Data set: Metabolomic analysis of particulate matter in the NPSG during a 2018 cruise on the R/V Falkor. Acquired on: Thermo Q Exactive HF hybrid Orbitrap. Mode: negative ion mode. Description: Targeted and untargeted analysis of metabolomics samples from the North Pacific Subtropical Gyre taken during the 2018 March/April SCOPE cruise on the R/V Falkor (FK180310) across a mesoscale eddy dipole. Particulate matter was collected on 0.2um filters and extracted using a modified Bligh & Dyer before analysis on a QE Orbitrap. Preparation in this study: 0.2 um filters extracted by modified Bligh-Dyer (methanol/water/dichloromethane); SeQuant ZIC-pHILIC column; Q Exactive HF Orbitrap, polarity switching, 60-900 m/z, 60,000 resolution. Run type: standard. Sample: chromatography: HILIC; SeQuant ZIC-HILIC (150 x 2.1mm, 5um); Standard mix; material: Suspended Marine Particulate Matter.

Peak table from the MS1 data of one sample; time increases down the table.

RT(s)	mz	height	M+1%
1281	697.270	2.8e5	-
1281	715.753	2.8e5	-
1281	838.057	2.7e5	-
1281	296.918	2.7e5	-
1281	270.942	2.2e5	-
1281	376.907	2.2e5	-
1282	833.726	5.9e5	-
1282	675.280	5.5e5	88
1282	760.084	4.2e5	-
1282	124.971	4.1e5	-
1282	591.803	3.3e5	-
1282	204.970	3.1e5	-
1282	145.978	2.9e5	-
1282	190.954	2.7e5	-
1282	704.101	2.7e5	-
1282	758.753	6.1e5	-
1282	864.718	5.7e5	-
1282	746.753	5.4e5	-
1282	454.352	5.3e5	-
1282	284.906	4.8e5	-
1282	789.405	4.3e5	-
1282	576.803	4.1e5	-
1282	205.965	4.0e5	-
1282	716.789	3.4e5	-
1282	558.318	2.4e5	-
1282	310.935	2.3e5	-
1282	760.419	2.3e5	-
1282	497.337	2.2e5	-
1282	682.770	2.1e5	-
1282	486.836	2.0e5	-
1283	739.760	4.4e5	-
1283	102.989	2.9e5	-
1283	505.335	1.9e5	-
1284	91.021	2.7e5	-
1284	349.884	1.8e5	-
1285	826.730	5.8e5	-
1285	277.925	4.4e5	-
1285	167.960	4.1e5	-
1285	728.761	3.9e5	-
1285	271.938	3.6e5	-
